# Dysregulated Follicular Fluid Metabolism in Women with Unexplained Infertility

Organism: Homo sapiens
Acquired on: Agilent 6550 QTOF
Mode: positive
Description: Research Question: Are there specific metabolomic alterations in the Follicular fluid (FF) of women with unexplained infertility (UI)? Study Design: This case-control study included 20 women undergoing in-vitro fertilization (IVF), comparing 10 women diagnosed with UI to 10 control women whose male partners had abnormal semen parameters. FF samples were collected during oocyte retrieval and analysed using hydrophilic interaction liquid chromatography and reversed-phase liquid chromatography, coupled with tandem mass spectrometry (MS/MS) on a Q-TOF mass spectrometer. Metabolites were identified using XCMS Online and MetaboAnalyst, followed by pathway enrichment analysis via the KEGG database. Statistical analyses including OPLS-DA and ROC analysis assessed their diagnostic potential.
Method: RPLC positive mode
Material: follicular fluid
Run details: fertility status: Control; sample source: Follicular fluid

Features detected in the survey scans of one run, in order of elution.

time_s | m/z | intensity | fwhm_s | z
1157 | 258.9269 | 4.3e2 | 15 | -
1157 | 160.0946 | 3.8e2 | 30 | -
1158 | 149.0670 | 1.1e3 | 11 | -
1158 | 167.0682 | 7.0e2 | 76 | -
1158 | 241.0471 | 6.3e2 | 168 | -
1158 | 129.1004 | 4.9e2 | 11 | -
1158 | 201.1007 | 4.9e2 | 30 | -
1158 | 248.8048 | 4.2e2 | 53 | -
1158 | 267.0798 | 3.8e2 | 13 | -
1158 | 213.0163 | 3.4e2 | 11 | -
1160 | 148.0398 | 6.1e2 | 31 | -
1160 | 164.0509 | 3.8e2 | 10 | -
1161 | 146.0603 | 8.6e2 | 69 | -
1161 | 205.0461 | 4.1e2 | 32 | -
1161 | 193.0472 | 4.0e2 | 26 | -
1161 | 225.1095 | 3.2e2 | 12 | -
1163 | 101.0593 | 7.1e2 | 14 | -
1163 | 173.0584 | 4.9e2 | 11 | -
1164 | 171.0599 | 5.1e2 | 71 | -
1164 | 123.0427 | 5.0e2 | 14 | -
1164 | 129.0539 | 4.6e2 | 33 | -
1164 | 360.7014 | 4.6e2 | 19 | -
1164 | 161.0369 | 4.5e2 | 11 | -
1164 | 134.0599 | 4.2e2 | 10 | -
1164 | 161.0945 | 3.9e2 | 10 | -
1164 | 139.9867 | 3.9e2 | 24 | -
1165 | 229.0847 | 6.7e2 | 88 | -
1165 | 146.0910 | 4.6e2 | 25 | -
1165 | 223.0918 | 3.2e2 | 12 | -
1165 | 160.0027 | 3.1e2 | 10 | -
1166 | 195.0633 | 6.4e2 | 21 | -
1166 | 255.0461 | 4.9e2 | 60 | -
1166 | 174.1111 | 4.6e2 | 65 | -
1166 | 125.0417 | 4.3e2 | 8 | -
1166 | 237.0662 | 4.0e2 | 13 | -
1166 | 478.6141 | 3.3e2 | 17 | -
1166 | 156.9757 | 3.1e2 | 13 | -
1167 | 120.0896 | 6.2e2 | 21 | -
1167 | 174.0545 | 4.5e2 | 50 | -
1167 | 112.9983 | 2.9e2 | 9 | -
1168 | 195.0983 | 5.2e2 | 22 | -
1168 | 116.1060 | 5.0e2 | 31 | -
1168 | 133.0652 | 4.9e2 | 36 | -
1168 | 281.2447 | 3.7e2 | 15 | -
1169 | 127.0842 | 4.9e2 | 6 | -
1169 | 434.8550 | 4.8e2 | 79 | -
1169 | 208.9541 | 4.2e2 | 55 | -
1169 | 240.1072 | 2.8e2 | 13 | -
1169 | 252.7981 | 2.6e2 | 11 | -
1171 | 128.0696 | 6.8e2 | 55 | -
1171 | 195.0356 | 5.2e2 | 75 | -
1171 | 103.0538 | 5.0e2 | 14 | -
1171 | 153.0563 | 4.5e2 | 9 | -
1171 | 137.1317 | 4.3e2 | 23 | -
1171 | 238.0588 | 2.9e2 | 9 | -
1172 | 141.0897 | 4.4e2 | 22 | -
1172 | 127.5562 | 4.4e2 | 18 | -
1175 | 166.0853 | 5.2e2 | 13 | -
1176 | 265.0594 | 5.6e2 | 80 | -
1176 | 331.2243 | 3.8e2 | 42 | -
1176 | 129.1011 | 3.6e2 | 7 | -
1177 | 233.0769 | 5.8e2 | 21 | -
1177 | 201.0724 | 4.6e2 | 13 | -
1177 | 188.0679 | 4.1e2 | 15 | -
1177 | 413.2630 | 3.8e2 | 7 | -
1177 | 140.0340 | 3.7e2 | 13 | -
1178 | 192.8437 | 6.1e2 | 46 | -
1178 | 161.0589 | 5.4e2 | 6 | -
1178 | 145.0372 | 5.2e2 | 45 | -
1178 | 134.8855 | 5.0e2 | 103 | -
1179 | 149.0589 | 8.9e2 | 7 | -
1179 | 137.0379 | 5.4e2 | 9 | -
1179 | 181.0834 | 5.2e2 | 20 | -
1179 | 193.0481 | 3.7e2 | 10 | -
1179 | 132.1203 | 3.4e2 | 17 | -
1179 | 326.2926 | 2.8e2 | 8 | -
1179 | 158.1519 | 2.8e2 | 8 | -
1180 | 148.0404 | 6.6e2 | 39 | -
1180 | 114.1095 | 4.4e2 | 9 | -
1180 | 255.1067 | 4.2e2 | 24 | -
1180 | 150.0557 | 3.7e2 | 12 | -
1180 | 158.0190 | 3.1e2 | 8 | -
1180 | 536.5743 | 2.7e2 | 12 | -
1181 | 118.0642 | 5.0e2 | 76 | -
1181 | 165.0651 | 4.9e2 | 26 | -
1181 | 245.1029 | 3.4e2 | 13 | -
1183 | 100.0384 | 7.8e2 | 67 | -
1183 | 182.0647 | 5.1e2 | 17 | -
1183 | 169.9882 | 4.4e2 | 23 | -
1183 | 179.1051 | 4.0e2 | 37 | -
1183 | 102.0547 | 3.9e2 | 21 | -
1183 | 140.0694 | 3.9e2 | 7 | -
1184 | 205.0484 | 4.3e2 | 13 | -
1184 | 127.5562 | 4.2e2 | 14 | -
1184 | 399.3100 | 3.3e2 | 10 | -
1186 | 149.0679 | 1.1e3 | 72 | -
1186 | 124.0757 | 4.7e2 | 10 | -
1186 | 126.0543 | 4.5e2 | 8 | -
1187 | 213.0164 | 3.6e2 | 8 | -
1187 | 155.1158 | 3.3e2 | 13 | -
1188 | 119.1050 | 1.6e3 | 23 | -
1188 | 279.1569 | 5.1e2 | 62 | -
1188 | 155.0694 | 5.1e2 | 50 | -
1189 | 237.0624 | 5.5e2 | 19 | -
1189 | 316.9689 | 3.2e2 | 23 | -
1189 | 484.6312 | 2.8e2 | 12 | -
1190 | 120.0484 | 8.5e2 | 45 | -
1190 | 155.1067 | 3.5e2 | 11 | -
1190 | 279.2294 | 3.1e2 | 16 | -
1191 | 159.0761 | 8.1e2 | 55 | -
1191 | 149.0647 | 7.7e2 | 9 | -
1191 | 229.0107 | 5.0e2 | 20 | -
1191 | 130.0852 | 4.1e2 | 75 | -
1191 | 189.0690 | 3.5e2 | 14 | -
1191 | 182.0161 | 2.4e2 | 10 | -
1192 | 245.0988 | 4.7e2 | 10 | -
1192 | 326.2922 | 3.3e2 | 11 | -
1194 | 108.0669 | 1.4e3 | 13 | -
1194 | 161.0586 | 6.6e2 | 43 | -
1194 | 120.1008 | 4.3e2 | 12 | -
1194 | 134.0602 | 4.2e2 | 22 | -
1195 | 287.0507 | 5.4e2 | 30 | -
1195 | 205.0833 | 3.7e2 | 24 | -
1197 | 163.0730 | 5.7e2 | 10 | -
1197 | 150.0554 | 3.9e2 | 6 | -
1197 | 300.9136 | 3.8e2 | 12 | -
1197 | 154.1317 | 2.3e2 | 9 | -
1198 | 125.0958 | 6.0e2 | 23 | -
1198 | 153.0567 | 4.8e2 | 23 | -
1198 | 133.9733 | 4.6e2 | 57 | -
1198 | 225.1084 | 3.7e2 | 13 | -
1198 | 187.0029 | 3.4e2 | 8 | -
1198 | 255.0465 | 3.4e2 | 18 | -
1198 | 129.1004 | 3.0e2 | 11 | -
1199 | 217.0123 | 2.4e2 | 14 | -
1200 | 147.0234 | 3.1e2 | 19 | -
1201 | 111.0799 | 3.5e3 | 8 | -
1201 | 137.0429 | 4.7e2 | 11 | -
1202 | 174.0550 | 3.7e2 | 9 | -
1202 | 175.0169 | 3.7e2 | 13 | -
1203 | 215.0874 | 4.6e2 | 78 | -
1203 | 114.1094 | 4.1e2 | 26 | -
1203 | 203.0802 | 2.8e2 | 9 | -
1203 | 198.1216 | 2.4e2 | 11 | -
1205 | 166.0499 | 5.8e2 | 50 | -
1205 | 198.0907 | 4.3e2 | 24 | -
1205 | 140.0335 | 4.3e2 | 66 | -
1205 | 141.0348 | 3.8e2 | 9 | -
1206 | 145.0687 | 5.3e2 | 24 | -
1206 | 202.1783 | 4.6e2 | 38 | -
1206 | 171.1114 | 3.7e2 | 16 | -
1208 | 244.1034 | 5.2e2 | 196 | -
1208 | 103.0537 | 4.8e2 | 25 | -
1208 | 237.1467 | 4.1e2 | 18 | -
1208 | 542.5887 | 3.3e2 | 12 | -
1209 | 126.0548 | 6.7e2 | 23 | -
1209 | 145.0652 | 6.2e2 | 23 | -
1209 | 240.0820 | 4.9e2 | 21 | -
1209 | 133.0661 | 4.4e2 | 16 | -
1211 | 123.0430 | 8.0e2 | 124 | -
1211 | 190.8467 | 4.6e2 | 98 | -
1211 | 155.0428 | 3.5e2 | 13 | -
1211 | 134.8854 | 3.5e2 | 8 | -
1212 | 120.0477 | 9.5e2 | 48 | -
1212 | 102.0542 | 5.0e2 | 21 | -
1212 | 193.0482 | 3.4e2 | 8 | -
1213 | 108.0669 | 1.4e3 | 18 | -
1213 | 243.9235 | 5.0e2 | 47 | -
1213 | 206.9853 | 4.4e2 | 12 | -
1213 | 434.8550 | 3.2e2 | 27 | -
1214 | 310.7577 | 5.9e2 | 109 | -
1214 | 279.2298 | 4.2e2 | 25 | -
1214 | 105.0330 | 4.0e2 | 9 | -
1214 | 254.8220 | 3.7e2 | 64 | -
1215 | 147.0435 | 1.2e3 | 17 | -
1215 | 137.0434 | 6.6e2 | 12 | -
1215 | 154.1310 | 4.5e2 | 8 | -
1215 | 419.3122 | 4.3e2 | 50 | -
1217 | 163.0726 | 7.6e2 | 14 | -
1217 | 252.1070 | 5.7e2 | 45 | -
1217 | 161.0376 | 4.7e2 | 24 | -
1217 | 248.8046 | 4.0e2 | 20 | -
1217 | 213.0164 | 3.6e2 | 10 | -
1218 | 111.0799 | 3.6e3 | 13 | -
1218 | 255.1049 | 5.0e2 | 34 | -
1218 | 129.0536 | 3.8e2 | 22 | -
1218 | 209.1154 | 3.7e2 | 32 | -
1218 | 208.9545 | 3.1e2 | 6 | -
1218 | 205.0850 | 3.1e2 | 11 | -
1218 | 478.6132 | 2.8e2 | 8 | -
1220 | 119.1048 | 1.7e3 | 41 | -
1220 | 162.0534 | 8.1e2 | 42 | -
1220 | 145.0725 | 5.7e2 | 8 | -
1220 | 211.0905 | 4.9e2 | 13 | -
1220 | 413.2631 | 4.3e2 | 11 | -
1220 | 229.0110 | 3.3e2 | 7 | -
1221 | 165.0548 | 6.2e2 | 10 | -
1221 | 187.0591 | 5.9e2 | 13 | -
1221 | 162.0638 | 5.0e2 | 11 | -
1221 | 237.0631 | 4.3e2 | 27 | -
1221 | 129.1015 | 3.9e2 | 12 | -
1221 | 184.0273 | 3.4e2 | 12 | -
1222 | 134.0601 | 5.7e2 | 44 | -
1222 | 235.0947 | 4.2e2 | 31 | -
1223 | 195.1347 | 4.8e2 | 9 | -
1223 | 197.0762 | 4.3e2 | 8 | -
1223 | 155.0694 | 4.0e2 | 23 | -
1223 | 141.0896 | 4.0e2 | 10 | -
1224 | 107.0587 | 1.2e3 | 25 | -
1224 | 147.0530 | 1.1e3 | 23 | -
1224 | 233.0766 | 5.6e2 | 9 | -
1224 | 267.0761 | 5.2e2 | 8 | -
1224 | 189.9702 | 4.8e2 | 67 | -
1224 | 112.9768 | 3.5e2 | 9 | -
1225 | 365.1026 | 5.2e2 | 154 | -
1225 | 255.0454 | 3.7e2 | 11 | -
1225 | 129.0694 | 3.1e2 | 11 | -
1225 | 385.3430 | 3.1e2 | 14 | -
1226 | 231.0832 | 4.0e2 | 19 | -
1226 | 109.0504 | 3.8e2 | 8 | -
1226 | 149.9436 | 2.7e2 | 15 | -
1227 | 112.9685 | 3.6e2 | 8 | -
1229 | 201.0725 | 5.4e2 | 15 | -
1229 | 193.0829 | 4.5e2 | 18 | -
1229 | 174.1111 | 3.9e2 | 14 | -
1229 | 102.9474 | 3.3e2 | 11 | -
1229 | 192.0159 | 2.7e2 | 12 | -
1230 | 129.0537 | 7.3e2 | 22 | -
1230 | 155.0369 | 4.1e2 | 12 | -
1230 | 191.1059 | 2.7e2 | 8 | -
1231 | 133.9732 | 4.9e2 | 19 | -
1232 | 227.0752 | 6.0e2 | 126 | -
1232 | 360.7011 | 2.7e2 | 7 | -
1235 | 140.0694 | 5.0e2 | 13 | -
1235 | 370.3525 | 3.7e2 | 7 | -
1235 | 134.0698 | 3.6e2 | 12 | -
1236 | 206.9847 | 3.8e2 | 16 | -
1236 | 191.0821 | 3.4e2 | 16 | -
1236 | 251.1996 | 3.4e2 | 15 | -
1237 | 171.0608 | 5.1e2 | 26 | -
1237 | 166.0499 | 5.0e2 | 15 | -
1237 | 118.0646 | 4.8e2 | 26 | -
1237 | 161.0689 | 4.4e2 | 32 | -
1237 | 268.0042 | 4.2e2 | 22 | -
1237 | 420.6562 | 3.9e2 | 19 | -
1237 | 250.0858 | 3.1e2 | 17 | -
1238 | 279.1559 | 5.8e2 | 21 | -
1238 | 198.0910 | 4.5e2 | 22 | -
1238 | 102.0541 | 3.9e2 | 30 | -
1238 | 207.0784 | 3.6e2 | 20 | -
1239 | 195.0990 | 5.6e2 | 55 | -
1239 | 218.1066 | 3.3e2 | 5 | -
1239 | 174.0538 | 3.0e2 | 7 | -
1241 | 167.0691 | 6.2e2 | 102 | -
1241 | 240.0831 | 4.6e2 | 30 | -
1241 | 215.0860 | 4.4e2 | 9 | -
1241 | 130.0853 | 4.2e2 | 18 | -
1242 | 145.0734 | 5.7e2 | 10 | -
1242 | 265.0588 | 5.1e2 | 6 | -
1242 | 310.7577 | 4.9e2 | 13 | -
1242 | 196.8621 | 3.9e2 | 12 | -
1243 | 166.0857 | 4.0e2 | 33 | -
1244 | 137.0237 | 8.3e2 | 28 | -
1244 | 225.1090 | 4.7e2 | 53 | -
1244 | 238.0556 | 3.8e2 | 11 | -
1245 | 279.2302 | 5.8e2 | 31 | -
1245 | 120.1010 | 5.5e2 | 14 | -
1245 | 153.0569 | 4.8e2 | 12 | -
1245 | 146.9938 | 4.1e2 | 38 | -
1246 | 169.0852 | 8.7e2 | 12 | -
1246 | 120.0887 | 8.3e2 | 59 | -
1246 | 125.0232 | 6.2e2 | 35 | -
1246 | 284.2926 | 3.8e2 | 47 | -
1246 | 331.2243 | 3.7e2 | 14 | -
1246 | 345.1670 | 2.7e2 | 12 | -
1247 | 161.0578 | 6.3e2 | 18 | -
1247 | 202.9996 | 3.0e2 | 6 | -
1248 | 222.1121 | 8.8e2 | 52 | -
1248 | 117.9935 | 5.4e2 | 35 | -
1248 | 134.8858 | 4.3e2 | 9 | -
1248 | 124.0808 | 4.1e2 | 17 | -
1248 | 174.1116 | 4.1e2 | 18 | -
1248 | 419.3123 | 4.1e2 | 13 | -
1248 | 413.2638 | 3.9e2 | 10 | -
1249 | 199.0929 | 5.2e2 | 107 | -
1249 | 162.0570 | 5.1e2 | 8 | -
1249 | 143.0682 | 3.9e2 | 9 | -
1249 | 112.9774 | 3.3e2 | 11 | -
1250 | 149.0601 | 9.9e2 | 18 | -
1250 | 145.0372 | 6.8e2 | 44 | -
1250 | 165.0527 | 6.0e2 | 7 | -
1250 | 140.0685 | 4.6e2 | 6 | -
1250 | 248.8045 | 4.1e2 | 37 | -
1250 | 207.0789 | 4.0e2 | 19 | -
1250 | 188.0687 | 3.8e2 | 38 | -
1252 | 146.0597 | 9.0e2 | 53 | -
1252 | 120.0525 | 7.8e2 | 18 | -
1252 | 103.0385 | 3.4e2 | 9 | -
1253 | 163.0729 | 7.0e2 | 22 | -
1253 | 192.8438 | 5.1e2 | 88 | -
1253 | 202.1784 | 4.8e2 | 24 | -
1253 | 237.1469 | 4.7e2 | 34 | -
1253 | 155.1064 | 4.1e2 | 12 | -
1253 | 145.0748 | 4.0e2 | 7 | -
1253 | 130.9972 | 3.7e2 | 12 | -
1255 | 120.0871 | 8.2e2 | 25 | -
1255 | 153.0607 | 5.4e2 | 25 | -
1255 | 189.9697 | 4.0e2 | 10 | -
1256 | 108.0671 | 1.4e3 | 17 | -
1256 | 265.0597 | 4.5e2 | 37 | -
1256 | 233.0783 | 4.2e2 | 38 | -
1256 | 238.0590 | 4.1e2 | 9 | -
1256 | 163.1111 | 4.0e2 | 18 | -
1256 | 147.1151 | 4.0e2 | 19 | -
1257 | 128.0693 | 7.6e2 | 92 | -
1257 | 172.9883 | 3.7e2 | 28 | -
1258 | 206.9846 | 3.3e2 | 11 | -
1258 | 253.2138 | 3.2e2 | 8 | -
1259 | 126.0542 | 5.0e2 | 21 | -
1259 | 140.9862 | 3.7e2 | 18 | -
1259 | 255.1051 | 3.3e2 | 13 | -
1259 | 223.0913 | 3.1e2 | 11 | -
1260 | 159.0764 | 7.4e2 | 63 | -
1260 | 191.0802 | 3.4e2 | 15 | -
1260 | 211.0629 | 3.3e2 | 9 | -
1261 | 297.2410 | 2.8e2 | 10 | -
1262 | 181.0835 | 6.6e2 | 41 | -
1262 | 112.9685 | 6.6e2 | 27 | -
1262 | 209.1148 | 4.1e2 | 11 | -
1262 | 158.0799 | 3.1e2 | 10 | -
1265 | 214.9709 | 5.8e2 | 25 | -
1265 | 419.3127 | 4.7e2 | 81 | -
1265 | 284.2930 | 3.7e2 | 34 | -
1267 | 125.0966 | 7.3e2 | 9 | -
1267 | 140.0339 | 4.6e2 | 22 | -
1267 | 150.0555 | 4.5e2 | 25 | -
1267 | 231.0826 | 4.5e2 | 24 | -
1267 | 161.0682 | 3.9e2 | 11 | -
1267 | 146.9936 | 3.8e2 | 19 | -
1267 | 200.0014 | 3.2e2 | 9 | -
1268 | 146.0898 | 4.9e2 | 9 | -
1268 | 193.0477 | 4.3e2 | 33 | -
1268 | 208.9549 | 4.2e2 | 9 | -
1268 | 117.9938 | 3.5e2 | 5 | -
1268 | 253.1078 | 3.3e2 | 8 | -
1268 | 191.1045 | 3.0e2 | 22 | -
1269 | 162.0523 | 7.5e2 | 24 | -
1269 | 207.0993 | 6.2e2 | 148 | -
1269 | 129.1013 | 5.8e2 | 61 | -
1269 | 130.0855 | 3.3e2 | 10 | -
1269 | 211.0579 | 3.1e2 | 13 | -
1270 | 148.0395 | 6.3e2 | 14 | -
1270 | 166.0853 | 4.9e2 | 29 | -
1270 | 120.0997 | 4.0e2 | 6 | -
1270 | 182.0145 | 3.7e2 | 13 | -
1270 | 208.1320 | 2.6e2 | 11 | -
1271 | 139.1107 | 7.2e2 | 53 | -
1271 | 163.0729 | 6.3e2 | 17 | -
1271 | 542.5893 | 3.9e2 | 40 | -
1271 | 484.6328 | 3.5e2 | 11 | -
1271 | 145.9650 | 3.2e2 | 15 | -
1271 | 178.1209 | 2.9e2 | 7 | -
1271 | 420.6569 | 2.7e2 | 9 | -
1272 | 145.0664 | 6.1e2 | 29 | -
1272 | 165.0518 | 4.7e2 | 11 | -
1272 | 188.0685 | 4.4e2 | 18 | -
1272 | 155.1064 | 4.1e2 | 10 | -
1273 | 147.0438 | 1.2e3 | 35 | -
1273 | 137.0420 | 4.9e2 | 9 | -
1273 | 174.1116 | 4.8e2 | 29 | -
1273 | 197.0782 | 4.7e2 | 18 | -
1273 | 211.0917 | 4.0e2 | 9 | -
1273 | 160.0032 | 3.3e2 | 7 | -
1274 | 161.0375 | 4.7e2 | 20 | -
1274 | 364.7210 | 4.7e2 | 136 | -
1274 | 126.0640 | 3.5e2 | 7 | -
1275 | 148.0412 | 5.9e2 | 16 | -
1275 | 128.0713 | 5.7e2 | 10 | -
1275 | 201.0997 | 5.0e2 | 47 | -
1275 | 209.1149 | 4.4e2 | 17 | -
1275 | 191.9396 | 4.1e2 | 33 | -
1275 | 189.0664 | 3.4e2 | 16 | -
1277 | 149.0595 | 9.7e2 | 17 | -
1277 | 206.9852 | 4.0e2 | 17 | -
1277 | 209.1527 | 4.0e2 | 18 | -
1278 | 120.0472 | 8.1e2 | 14 | -
1278 | 133.9743 | 3.8e2 | 14 | -
1278 | 114.1092 | 3.7e2 | 30 | -
1278 | 165.0646 | 3.6e2 | 11 | -
1278 | 422.6793 | 2.5e2 | 7 | -
1279 | 164.0528 | 5.2e2 | 23 | -
1279 | 136.0408 | 3.5e2 | 9 | -
1280 | 189.9907 | 5.1e2 | 38 | -
1280 | 145.0668 | 5.1e2 | 5 | -
1280 | 259.0565 | 5.0e2 | 48 | -
1280 | 101.0212 | 4.4e2 | 19 | -
1280 | 136.9648 | 2.3e2 | 9 | -
1281 | 108.0670 | 1.4e3 | 33 | -
1281 | 120.0899 | 7.4e2 | 5 | -
1281 | 137.1317 | 6.0e2 | 47 | -
